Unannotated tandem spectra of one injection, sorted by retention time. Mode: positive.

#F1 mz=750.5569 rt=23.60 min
341.9084 (12), 618.4491 (12), 663.3948 (31), 664.3715 (15), 665.1954 (30), 685.2699 (12), 687.4672 (26), 689.6725 (17), 690.4871 (34), 691.5439 (11), 692.4047 (65), 713.8976 (18), 715.2864 (58), 723.8363 (11), 731.5551 (24), 732.4922 (100), 733.4525 (75), 741.3281 (12)

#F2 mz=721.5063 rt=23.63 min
123.0421 (60), 127.0044 (31), 143.9827 (32), 166.1135 (33), 197.0803 (37), 264.7793 (37), 307.8939 (32), 320.7603 (32), 371.1626 (100), 372.1723 (38), 413.9438 (35), 424.8567 (33), 523.5377 (33), 539.7834 (34), 605.3768 (89), 667.4769 (53)

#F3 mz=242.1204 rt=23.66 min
121.0785 (3), 122.1348 (3), 123.0350 (3), 169.1847 (13), 171.2229 (3), 181.9896 (100), 183.0088 (19), 186.0075 (3), 195.1361 (5), 196.2143 (12), 198.1852 (3), 200.1058 (20), 205.1200 (5), 207.2219 (3), 214.0842 (9), 223.1813 (9), 224.0951 (62), 225.1270 (38)

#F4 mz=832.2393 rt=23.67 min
147.0656 (10), 149.0449 (30), 207.0321 (6), 221.0844 (47), 225.0429 (18), 239.0952 (16), 266.9991 (10), 281.0513 (47), 285.0098 (20), 299.0616 (33), 326.9660 (5), 341.0176 (26), 344.9770 (9), 355.0700 (100), 359.0286 (19), 400.9843 (13), 415.0372 (25), 429.0886 (7)

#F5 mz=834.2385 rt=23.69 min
149.0448 (55), 221.0842 (69), 225.0428 (25), 239.0945 (19), 281.0513 (56), 282.0516 (20), 283.0490 (18), 285.0095 (24), 299.0617 (40), 301.0579 (18), 341.0173 (26), 343.0152 (16), 355.0698 (100), 356.0703 (52), 357.0680 (68), 359.0287 (18), 415.0377 (18), 417.0349 (20)

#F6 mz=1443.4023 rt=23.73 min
324.9179 (28), 355.1208 (51), 356.1360 (52), 371.0794 (19), 429.0997 (29), 430.0684 (25), 445.0233 (26), 503.9659 (22), 870.9447 (19), 1037.0146 (21), 1149.7008 (19), 1314.0659 (24), 1382.8802 (25), 1391.8433 (33), 1405.4718 (29), 1407.6648 (99), 1408.4434 (100), 1425.7253 (31)

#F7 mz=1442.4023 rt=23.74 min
340.9888 (58), 354.3256 (11), 355.1335 (35), 358.9374 (8), 429.0938 (100), 502.8531 (35), 543.6345 (13), 737.7305 (18), 962.7920 (11), 1093.8711 (36), 1104.4916 (18), 1122.0057 (8), 1254.5643 (17), 1362.5562 (28), 1382.2274 (44), 1382.9675 (19), 1406.6122 (95), 1407.2939 (24)

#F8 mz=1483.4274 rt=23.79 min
703.6835 (14), 1105.7048 (34), 1133.8994 (36), 1155.5491 (21), 1204.0520 (17), 1262.8590 (22), 1276.9987 (36), 1316.4141 (13), 1323.1332 (25), 1351.9576 (14), 1368.9148 (12), 1385.2585 (17), 1397.6891 (15), 1429.0905 (27), 1437.8452 (30), 1440.8062 (15), 1465.3392 (100), 1465.9396 (31)

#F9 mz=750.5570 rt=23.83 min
581.3961 (8), 601.0304 (11), 663.5129 (31), 664.8956 (10), 665.5285 (10), 687.3857 (23), 689.7258 (15), 690.7084 (26), 691.6206 (12), 692.4731 (23), 700.1882 (15), 714.4501 (22), 715.6293 (42), 731.7904 (34), 732.5870 (100), 733.5420 (28), 741.2070 (8), 742.4935 (14)

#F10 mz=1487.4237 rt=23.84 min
473.2399 (30), 583.2013 (61), 711.4703 (18), 799.8512 (41), 1136.9733 (23), 1138.9771 (47), 1141.5829 (21), 1153.7253 (41), 1240.9017 (21), 1255.0756 (30), 1296.5367 (15), 1421.1350 (18), 1427.1869 (63), 1429.4846 (70), 1442.2052 (17), 1451.9313 (74), 1469.1165 (100), 1470.0492 (25)

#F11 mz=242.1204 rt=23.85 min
84.1161 (3), 98.0887 (9), 122.0030 (4), 124.0935 (3), 134.9947 (6), 138.0222 (5), 149.1129 (3), 165.2121 (4), 166.0374 (3), 181.9781 (100), 183.0194 (13), 198.0218 (7), 199.9659 (10), 206.0327 (10), 214.1550 (6), 223.2728 (3), 224.2588 (44), 225.1770 (13)

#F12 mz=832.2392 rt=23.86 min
147.0656 (8), 149.0449 (31), 207.0322 (6), 221.0844 (47), 225.0429 (18), 239.0951 (15), 266.9990 (10), 281.0512 (46), 285.0096 (19), 299.0617 (33), 326.9654 (6), 341.0176 (27), 344.9767 (8), 355.0700 (100), 359.0288 (18), 400.9843 (11), 415.0367 (24), 429.0883 (7)

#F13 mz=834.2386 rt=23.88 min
149.0449 (52), 221.0844 (69), 223.0807 (19), 225.0432 (26), 239.0952 (20), 281.0512 (56), 282.0512 (17), 283.0487 (22), 285.0100 (24), 299.0617 (41), 341.0182 (27), 343.0161 (18), 355.0704 (100), 356.0706 (52), 357.0677 (72), 359.0295 (18), 415.0372 (20), 417.0346 (20)

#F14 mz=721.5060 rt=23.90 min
109.1007 (32), 123.0421 (74), 137.0582 (40), 197.0768 (41), 345.4264 (31), 357.1481 (43), 371.1644 (100), 372.1650 (51), 385.1792 (43)

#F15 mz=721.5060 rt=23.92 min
531.5154 (9), 591.2778 (17), 593.5954 (10), 633.3394 (14), 636.3640 (16), 647.2516 (19), 660.8028 (24), 661.4542 (54), 663.1819 (26), 675.7104 (13), 685.6006 (34), 686.5847 (12), 691.3834 (10), 694.8991 (12), 702.6658 (30), 703.5890 (100), 704.5393 (35), 706.3096 (10)

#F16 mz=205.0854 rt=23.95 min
104.1197 (12), 105.1235 (5), 135.1790 (2), 144.9040 (3), 148.9694 (100), 163.1369 (4), 163.9696 (22), 187.0680 (4)

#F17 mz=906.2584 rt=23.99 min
147.0656 (12), 149.0448 (45), 207.0322 (13), 221.0843 (71), 225.0428 (37), 239.0951 (20), 266.9990 (14), 281.0511 (53), 285.0095 (27), 299.0616 (37), 341.0175 (80), 344.9767 (8), 355.0699 (100), 359.0284 (61), 400.9844 (19), 415.0369 (20), 418.9948 (6), 429.0884 (32)

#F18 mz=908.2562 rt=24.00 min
149.0448 (69), 221.0843 (93), 225.0429 (50), 239.0950 (30), 281.0508 (55), 282.0512 (22), 285.0098 (32), 299.0616 (42), 341.0175 (80), 342.0181 (34), 343.0156 (41), 355.0699 (100), 356.0706 (43), 357.0676 (51), 359.0287 (55), 360.0291 (23), 361.0259 (33), 429.0879 (23)

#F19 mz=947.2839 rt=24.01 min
445.0493 (18), 503.1101 (26), 513.1290 (18), 535.1397 (20), 611.8602 (27), 637.6097 (36), 669.4922 (20), 696.3495 (17), 716.7839 (27), 799.6071 (19), 816.4847 (23), 826.7197 (20), 886.7495 (20), 910.8130 (21), 917.4641 (77), 918.1632 (21), 928.4940 (100), 931.5221 (24)

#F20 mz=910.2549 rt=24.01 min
149.0449 (87), 221.0845 (97), 222.0851 (35), 223.0809 (43), 225.0429 (51), 281.0512 (46), 283.0482 (42), 299.0611 (36), 341.0172 (64), 342.0180 (49), 343.0155 (90), 355.0698 (70), 356.0702 (59), 357.0676 (100), 359.0312 (49), 360.0290 (33), 361.0259 (63), 431.0864 (34)

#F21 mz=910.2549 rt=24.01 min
266.9862 (7), 281.1647 (10), 283.0767 (10), 341.1075 (17), 342.0023 (16), 343.0910 (26), 344.1052 (10), 345.0015 (8), 355.0756 (33), 356.0762 (27), 357.0861 (44), 358.0763 (17), 359.0531 (16), 429.0672 (45), 430.0775 (52), 431.0578 (100), 432.0802 (48), 433.0731 (37)

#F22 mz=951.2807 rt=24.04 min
271.1571 (31), 286.3318 (21), 293.1857 (12), 351.2244 (12), 397.3491 (27), 714.5816 (21), 715.5706 (10), 737.7523 (15), 757.7743 (32), 836.3498 (28), 852.5828 (13), 877.6694 (20), 887.5995 (21), 905.8016 (13), 910.7334 (19), 911.5847 (31), 914.9783 (20), 933.5883 (100)

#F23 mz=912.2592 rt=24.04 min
149.0450 (52), 151.0414 (33), 221.0847 (64), 222.0846 (41), 223.0807 (53), 283.0475 (61), 301.0595 (39), 343.0153 (60), 344.0167 (45), 345.0142 (36), 356.0692 (45), 357.0674 (100), 358.0687 (55), 359.0623 (46), 360.0327 (36), 361.0277 (57), 362.0239 (42), 896.1956 (34)

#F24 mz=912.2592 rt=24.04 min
282.9968 (15), 341.9731 (12), 342.9806 (30), 344.0027 (17), 345.0078 (22), 355.0350 (22), 356.0434 (27), 357.0343 (60), 358.0295 (38), 359.0122 (34), 360.0179 (13), 429.0372 (18), 430.0807 (42), 431.0471 (97), 432.0349 (89), 433.0370 (100), 434.0401 (32), 435.0400 (18)

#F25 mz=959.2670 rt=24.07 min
242.0905 (10), 309.3506 (13), 319.2692 (10), 537.4947 (13), 726.7009 (10), 745.5715 (11), 788.5220 (10), 803.8370 (12), 869.6261 (19), 874.6873 (14), 882.7477 (26), 898.5064 (16), 912.5889 (44), 922.8419 (16), 923.6064 (10), 940.6330 (100), 941.6566 (78), 949.8730 (18)

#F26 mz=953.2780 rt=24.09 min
839.3254 (25), 845.7275 (28), 846.6015 (19), 853.7748 (17), 864.7827 (26), 865.8431 (18), 875.4816 (20), 876.5114 (30), 891.9902 (15), 893.6213 (59), 894.6710 (24), 904.1093 (17), 905.8232 (22), 906.6442 (14), 910.3115 (30), 918.8187 (14), 934.7051 (57), 935.8700 (100)

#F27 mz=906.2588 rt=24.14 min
147.0657 (12), 149.0448 (42), 207.0324 (12), 221.0842 (69), 225.0428 (34), 239.0949 (21), 266.9992 (13), 281.0511 (48), 285.0094 (26), 299.0614 (36), 341.0175 (73), 344.9770 (7), 355.0698 (100), 359.0285 (58), 400.9843 (18), 415.0368 (19), 418.9960 (7), 429.0880 (34)

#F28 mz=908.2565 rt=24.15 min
149.0447 (82), 221.0843 (100), 225.0429 (62), 239.0951 (29), 281.0510 (63), 285.0096 (32), 299.0619 (45), 341.0174 (86), 342.0188 (35), 343.0150 (42), 355.0702 (88), 356.0701 (47), 357.0674 (56), 359.0285 (69), 360.0288 (34), 361.0258 (36), 429.0868 (22), 431.0860 (25)

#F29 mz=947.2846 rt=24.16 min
282.9910 (28), 613.6130 (20), 627.5662 (17), 632.7808 (13), 645.5023 (15), 646.5355 (14), 702.7625 (16), 778.8056 (13), 805.3725 (16), 856.3797 (22), 882.7244 (16), 893.6082 (22), 896.5067 (53), 910.5691 (28), 920.1032 (21), 928.7611 (59), 929.7418 (100), 930.4734 (41)

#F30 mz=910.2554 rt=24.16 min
149.0445 (72), 221.0839 (77), 223.0806 (39), 225.0430 (45), 239.0961 (28), 281.0515 (36), 283.0484 (35), 299.0606 (28), 341.0167 (34), 342.0176 (45), 343.0150 (68), 355.0695 (62), 356.0692 (43), 357.0671 (100), 358.0671 (25), 359.0323 (36), 361.0255 (50), 431.0869 (30)

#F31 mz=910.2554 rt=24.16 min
269.0268 (9), 281.1578 (9), 341.0544 (19), 342.1238 (14), 343.0364 (19), 355.1262 (30), 356.0559 (37), 357.1347 (50), 358.1266 (22), 359.1578 (20), 429.0644 (40), 430.0510 (63), 431.0272 (100), 432.0716 (59), 433.0426 (34), 506.0681 (12), 881.6588 (9), 892.9835 (11)

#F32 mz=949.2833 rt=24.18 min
585.3890 (33), 657.7848 (39), 703.4616 (34), 764.9064 (41), 812.4183 (28), 813.6998 (38), 831.2965 (28), 835.6503 (73), 863.6191 (27), 890.8082 (43), 903.4132 (40), 904.6547 (33), 910.9941 (41), 930.9337 (49), 931.8021 (100), 932.8170 (53), 934.5538 (37), 937.2508 (79)

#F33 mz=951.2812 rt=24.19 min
721.9521 (18), 815.5276 (19), 821.5760 (10), 849.6722 (16), 851.7072 (14), 859.7577 (18), 865.9464 (24), 880.0240 (14), 889.6729 (17), 891.5647 (13), 893.9286 (20), 904.5582 (10), 907.8471 (13), 932.1348 (10), 933.3820 (100), 934.0594 (11), 934.7053 (16), 935.7629 (20)

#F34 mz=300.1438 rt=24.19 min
114.0792 (10), 142.0824 (9), 151.9848 (9), 153.0768 (14), 160.2076 (16), 195.0349 (5), 200.0244 (6), 240.2880 (17), 241.2049 (28), 256.2783 (11), 258.1221 (11), 263.9902 (7), 265.0038 (6), 272.1400 (15), 282.3242 (68), 283.2279 (100), 284.9176 (20), 297.1681 (10)

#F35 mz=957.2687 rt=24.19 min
126.9306 (7), 218.0720 (9), 325.7658 (7), 491.4043 (9), 569.8301 (7), 663.2731 (8), 679.4929 (7), 849.7354 (7), 882.7837 (8), 896.8409 (20), 910.6637 (100), 911.6603 (58), 938.6970 (59), 939.6942 (47)

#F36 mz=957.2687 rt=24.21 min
783.6650 (11), 821.5360 (8), 824.5823 (6), 869.8117 (11), 883.8278 (8), 894.8923 (15), 896.0383 (7), 896.9301 (41), 897.8390 (28), 898.7356 (10), 910.6987 (60), 911.8065 (52), 920.7521 (13), 921.7313 (10), 927.5630 (10), 938.8034 (100), 939.7902 (66), 940.6666 (7)

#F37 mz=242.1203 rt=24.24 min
96.9357 (3), 125.9905 (4), 129.1413 (3), 169.0521 (5), 181.9171 (100), 183.0690 (15), 184.0923 (7), 194.8523 (4), 196.1207 (14), 197.1357 (5), 198.1656 (3), 199.9786 (29), 206.1797 (5), 207.2300 (3), 210.0827 (2), 223.1847 (21), 224.0479 (45), 225.0485 (14)

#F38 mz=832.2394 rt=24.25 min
147.0658 (10), 149.0449 (34), 207.0323 (6), 221.0845 (47), 225.0432 (19), 239.0952 (15), 266.9986 (12), 281.0514 (49), 285.0098 (26), 299.0618 (36), 326.9653 (6), 341.0177 (28), 344.9767 (10), 355.0701 (100), 359.0285 (20), 400.9843 (14), 415.0371 (23), 429.0881 (5)

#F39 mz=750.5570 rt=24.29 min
368.9474 (9), 558.6533 (11), 575.6292 (12), 620.3091 (10), 663.4093 (37), 665.4066 (29), 687.4897 (21), 689.6069 (14), 690.4386 (27), 692.2921 (40), 704.3831 (12), 714.2506 (16), 715.4622 (61), 723.9307 (10), 731.4697 (26), 732.4500 (100), 733.4526 (48), 741.3212 (12)

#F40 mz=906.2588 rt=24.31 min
147.0657 (14), 149.0450 (47), 207.0324 (12), 221.0846 (76), 225.0432 (38), 239.0953 (22), 266.9991 (15), 281.0514 (56), 285.0099 (32), 299.0619 (36), 341.0179 (88), 344.9766 (8), 355.0703 (100), 359.0288 (61), 400.9846 (21), 415.0371 (19), 429.0889 (31), 475.0036 (7)

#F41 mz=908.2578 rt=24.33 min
147.0658 (22), 149.0451 (80), 221.0846 (99), 225.0428 (54), 239.0949 (27), 281.0516 (65), 285.0101 (30), 299.0617 (40), 341.0181 (76), 342.0194 (27), 343.0157 (49), 355.0702 (100), 356.0710 (46), 357.0679 (61), 359.0291 (60), 360.0301 (25), 361.0260 (31), 431.0869 (21)

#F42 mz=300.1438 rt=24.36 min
98.0874 (19), 99.0227 (9), 109.9812 (6), 121.0279 (9), 165.1274 (15), 170.1205 (8), 172.0972 (17), 207.1157 (6), 226.2498 (10), 226.9799 (21), 235.9780 (28), 237.0891 (30), 239.1920 (27), 240.1589 (36), 241.1554 (6), 242.2415 (15), 282.3268 (44), 283.2002 (100)

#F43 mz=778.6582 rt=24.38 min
731.5206 (6), 743.5329 (100), 760.5772 (10), 761.5876 (19)

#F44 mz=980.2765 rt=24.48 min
147.0658 (21), 149.0450 (71), 207.0327 (16), 221.0846 (84), 225.0431 (52), 239.0953 (28), 266.9990 (18), 281.0514 (100), 285.0099 (29), 299.0619 (69), 326.9659 (12), 341.0178 (89), 344.9765 (16), 355.0703 (80), 359.0288 (70), 400.9846 (17), 415.0372 (45), 429.0891 (21)

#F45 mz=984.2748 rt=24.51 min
149.0448 (100), 221.0844 (97), 223.0803 (40), 225.0423 (55), 281.0509 (74), 282.0520 (51), 283.0486 (48), 299.0612 (53), 301.0601 (36), 341.0164 (48), 342.0194 (39), 343.0147 (64), 355.0689 (52), 356.0710 (37), 357.0670 (63), 359.0296 (52), 361.0257 (47), 417.0352 (37)

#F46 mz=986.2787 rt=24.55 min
280.9580 (45), 281.9583 (38), 282.9447 (75), 283.9248 (39), 284.9512 (30), 342.9194 (43), 355.9885 (25), 356.9554 (48), 357.9381 (34), 429.0431 (27), 430.0153 (38), 430.9882 (100), 432.0044 (73), 432.9814 (70), 434.0870 (25), 505.0121 (55), 506.0063 (55), 506.9802 (69)

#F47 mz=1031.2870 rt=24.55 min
674.3334 (27), 711.6125 (29), 729.6370 (31), 856.7792 (22), 883.7538 (33), 901.0117 (65), 915.5428 (26), 917.7133 (29), 936.3763 (31), 971.7097 (100), 988.7122 (41), 989.5017 (30), 995.7121 (27), 999.6921 (23), 1000.7809 (88), 1002.7408 (27), 1012.8562 (40), 1013.8871 (91)

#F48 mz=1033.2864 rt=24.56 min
315.0668 (16), 415.4892 (14), 517.3633 (14), 543.4342 (15), 655.4946 (14), 728.0358 (26), 760.8185 (15), 781.6916 (16), 828.7274 (37), 919.6938 (14), 955.4550 (27), 973.9261 (15), 985.2029 (57), 997.8963 (33), 999.7816 (100), 1000.7980 (31), 1014.9448 (58), 1015.7977 (91)

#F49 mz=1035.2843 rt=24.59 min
516.5416 (18), 774.6451 (15), 849.4943 (14), 868.7841 (29), 921.9318 (15), 948.8227 (17), 958.8671 (15), 975.5759 (23), 976.7004 (21), 985.7525 (32), 986.7153 (28), 999.6590 (19), 1001.7238 (82), 1002.6794 (36), 1006.6965 (24), 1016.8368 (43), 1017.7952 (100), 1026.0583 (22)

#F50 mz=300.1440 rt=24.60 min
109.0666 (16), 113.1469 (5), 114.1446 (5), 128.0518 (19), 152.1155 (8), 184.1608 (6), 212.1981 (7), 222.1813 (33), 232.1656 (15), 238.1421 (13), 240.1123 (57), 242.2154 (8), 254.2115 (7), 255.3153 (5), 264.2434 (4), 276.9958 (22), 282.2122 (83), 283.0568 (100)

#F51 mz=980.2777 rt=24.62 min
147.0656 (23), 149.0449 (75), 207.0323 (17), 221.0843 (95), 225.0431 (55), 239.0951 (28), 266.9993 (14), 281.0511 (100), 285.0096 (28), 299.0616 (70), 326.9662 (14), 341.0176 (93), 344.9762 (17), 355.0699 (88), 359.0286 (67), 400.9844 (18), 415.0371 (44), 429.0887 (22)

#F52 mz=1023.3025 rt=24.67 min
277.0370 (39), 513.2422 (24), 541.7329 (45), 549.0868 (45), 586.7504 (21), 602.7468 (18), 656.3651 (46), 888.6371 (22), 893.7676 (18), 907.7459 (24), 923.2728 (16), 924.2252 (27), 935.9989 (17), 961.7527 (27), 962.4429 (37), 995.4611 (38), 1005.1415 (91), 1006.0183 (100)

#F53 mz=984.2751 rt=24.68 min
266.9858 (30), 281.0281 (72), 281.9275 (59), 283.0240 (62), 342.0647 (40), 343.0779 (41), 355.0657 (49), 356.0435 (30), 357.0980 (57), 429.0002 (71), 430.1116 (45), 431.0316 (100), 432.0695 (32), 433.1057 (29), 504.0474 (28), 505.0561 (68), 506.1620 (40), 507.1527 (39)

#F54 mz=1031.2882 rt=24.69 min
98.9790 (29), 175.8812 (35), 234.8254 (40), 435.4916 (32), 498.3770 (37), 907.7613 (37), 907.8629 (40), 984.7100 (60), 988.6362 (100), 1012.7162 (36)

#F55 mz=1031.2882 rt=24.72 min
696.5800 (9), 898.6107 (9), 917.1887 (10), 940.7622 (14), 966.5537 (12), 970.7730 (39), 971.6756 (26), 973.4726 (14), 984.7332 (13), 985.6354 (10), 988.9040 (21), 994.6979 (20), 995.5701 (21), 997.4645 (10), 1012.6456 (73), 1013.6412 (100), 1014.6079 (14), 1022.2150 (10)

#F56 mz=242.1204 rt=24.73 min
98.1278 (6), 124.1039 (3), 142.1328 (6), 160.1040 (2), 163.9043 (4), 168.0072 (6), 169.0800 (15), 180.9677 (6), 182.0858 (100), 183.0399 (14), 183.9920 (7), 197.2176 (2), 199.1893 (6), 200.0766 (16), 207.2589 (5), 223.2682 (5), 224.1199 (41), 225.2665 (20)

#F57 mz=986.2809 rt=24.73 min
111.8687 (11), 150.8632 (12), 244.8853 (13), 288.3564 (11), 305.2074 (11), 348.1573 (11), 367.7999 (11), 427.0424 (11), 535.0389 (10), 616.1675 (11), 653.4505 (11), 666.0613 (11), 733.4808 (87), 734.4864 (42), 831.7462 (13), 939.6945 (100), 940.6985 (21)

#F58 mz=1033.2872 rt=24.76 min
721.3496 (6), 897.3442 (8), 945.6824 (6), 972.9738 (9), 973.6310 (7), 974.6756 (9), 981.7449 (6), 983.7753 (19), 984.8023 (10), 990.9836 (6), 997.1978 (9), 998.7657 (10), 999.7472 (100), 1000.6323 (20), 1014.7399 (28), 1015.6154 (42), 1016.5863 (8), 1033.2869 (31)

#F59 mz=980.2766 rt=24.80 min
147.0657 (15), 149.0449 (63), 207.0326 (15), 221.0846 (85), 225.0428 (44), 239.0954 (26), 266.9992 (13), 281.0512 (100), 285.0090 (32), 299.0620 (63), 326.9649 (13), 341.0179 (83), 344.9757 (11), 355.0699 (77), 359.0289 (65), 400.9847 (16), 415.0378 (42), 429.0882 (19)

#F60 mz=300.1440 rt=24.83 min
101.0245 (23), 110.9063 (28), 114.1148 (21), 122.1644 (22), 140.1764 (36), 182.1819 (26), 183.1623 (20), 200.1507 (28), 214.2019 (27), 228.1579 (19), 240.1126 (41), 254.0893 (17), 264.0657 (23), 265.2388 (18), 272.1653 (25), 280.2606 (31), 282.1988 (86), 283.1735 (100)

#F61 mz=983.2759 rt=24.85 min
149.0448 (96), 221.0849 (73), 222.0851 (37), 225.0437 (69), 281.0516 (100), 282.0517 (53), 283.0484 (38), 299.0625 (77), 341.0167 (58), 342.0203 (39), 343.0176 (43), 355.0689 (41), 356.0692 (40), 357.0688 (39), 359.0275 (47), 360.0277 (42), 361.0301 (30), 731.4942 (63)

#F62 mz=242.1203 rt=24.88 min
83.0960 (3), 98.1104 (7), 128.1535 (3), 142.1297 (4), 156.8574 (3), 169.0538 (5), 173.0194 (3), 181.9735 (100), 182.9138 (14), 184.1248 (5), 196.1869 (6), 198.0167 (3), 199.9628 (12), 205.1566 (3), 207.1274 (4), 223.1190 (5), 224.1454 (47), 225.2320 (16)

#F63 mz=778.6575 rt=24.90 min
731.5661 (6), 743.5712 (100), 760.5854 (9), 761.5359 (18), 762.4096 (3)

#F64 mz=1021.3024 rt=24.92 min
219.2231 (66), 324.0372 (70), 343.1653 (67), 383.1164 (65), 383.8575 (71), 441.0151 (69), 598.3261 (72), 829.3788 (100), 891.3704 (73), 913.5649 (68)

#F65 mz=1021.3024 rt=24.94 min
687.2043 (13), 885.7129 (11), 933.4573 (11), 934.1367 (19), 936.3781 (10), 947.7992 (9), 955.5472 (11), 958.1088 (11), 959.7849 (18), 961.6542 (35), 963.6498 (22), 975.6517 (17), 976.9712 (14), 985.0965 (14), 985.7636 (13), 987.0205 (10), 1002.9056 (67), 1003.8812 (100)

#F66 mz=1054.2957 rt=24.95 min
147.0656 (24), 149.0448 (82), 221.0843 (96), 225.0427 (59), 239.0952 (28), 266.9982 (20), 281.0511 (92), 282.0513 (37), 285.0096 (46), 299.0617 (71), 300.0620 (24), 341.0175 (65), 342.0181 (30), 355.0698 (100), 356.0703 (49), 359.0283 (48), 415.0370 (32), 416.0369 (20)

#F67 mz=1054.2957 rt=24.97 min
147.0655 (18), 149.0448 (60), 207.0321 (14), 221.0842 (81), 225.0427 (48), 239.0948 (26), 266.9989 (18), 281.0510 (81), 285.0095 (36), 299.0614 (59), 326.9662 (10), 341.0174 (58), 344.9759 (15), 355.0697 (100), 359.0285 (43), 400.9842 (20), 415.0367 (37), 429.0881 (11)

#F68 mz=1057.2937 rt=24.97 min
147.0653 (26), 149.0448 (96), 221.0843 (100), 222.0846 (35), 225.0427 (60), 239.0953 (32), 281.0511 (91), 282.0518 (47), 285.0089 (40), 299.0617 (64), 300.0619 (35), 341.0175 (50), 342.0181 (43), 355.0701 (81), 356.0701 (59), 357.0673 (42), 359.0284 (39), 360.0289 (31)

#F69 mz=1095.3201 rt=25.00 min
253.0418 (9), 311.2858 (5), 337.2394 (15), 541.4952 (28), 547.3615 (18), 601.4239 (7), 661.4998 (7), 823.7927 (31), 963.6931 (52), 977.8849 (14), 1001.7017 (48), 1002.4013 (10), 1006.9899 (30), 1021.8071 (24), 1023.7877 (16), 1037.6932 (11), 1074.6295 (40), 1077.8833 (100)

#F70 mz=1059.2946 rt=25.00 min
269.0087 (18), 281.0414 (41), 282.0843 (33), 283.0836 (38), 284.0168 (19), 355.0707 (61), 356.1192 (67), 357.0789 (100), 358.0782 (59), 359.0521 (29), 429.0246 (22), 430.0845 (29), 431.1022 (46), 432.1145 (32), 433.1628 (17), 505.0908 (28), 506.1417 (35), 507.2028 (17)

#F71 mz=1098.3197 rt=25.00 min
561.0967 (43), 590.3596 (33), 754.3616 (14), 779.8026 (24), 783.5283 (14), 799.6021 (33), 909.9092 (26), 952.1989 (27), 965.9926 (29), 977.1130 (32), 997.8499 (48), 1019.9646 (25), 1035.6440 (61), 1043.3945 (42), 1074.6693 (29), 1076.1278 (21), 1079.9912 (100), 1080.6591 (23)

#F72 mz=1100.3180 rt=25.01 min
434.3632 (25), 722.6019 (26), 757.8732 (25), 905.7022 (33), 926.1609 (23), 937.8035 (30), 1010.7571 (20), 1017.9616 (37), 1040.0492 (63), 1040.9755 (25), 1042.9567 (30), 1045.8213 (28), 1064.7397 (63), 1069.6434 (20), 1074.9332 (100), 1081.8274 (63), 1082.9685 (21), 1085.1093 (36)

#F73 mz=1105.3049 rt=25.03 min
994.9490 (17), 1003.7913 (17), 1014.9556 (46), 1019.2074 (21), 1044.1420 (42), 1045.9829 (58), 1047.6942 (38), 1049.0413 (24), 1059.9797 (55), 1061.8463 (19), 1072.5558 (20), 1074.8765 (65), 1075.9781 (21), 1076.8169 (37), 1078.1106 (39), 1087.6345 (100), 1088.8148 (81), 1090.7792 (24)

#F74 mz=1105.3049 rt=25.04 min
425.1070 (16), 751.4954 (30), 914.9503 (18), 964.3264 (30), 974.9721 (29), 1027.8256 (18), 1045.9875 (24), 1046.8715 (24), 1057.8809 (25), 1059.5444 (35), 1062.7926 (19), 1069.8290 (21), 1073.2295 (26), 1074.8168 (83), 1076.8881 (42), 1086.6177 (18), 1087.2371 (21), 1087.9138 (100)

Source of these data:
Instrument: LTQ Velos ETD
Sample: method: LC-MS/MS lipidomics positive mode; run type: blank
Dataset: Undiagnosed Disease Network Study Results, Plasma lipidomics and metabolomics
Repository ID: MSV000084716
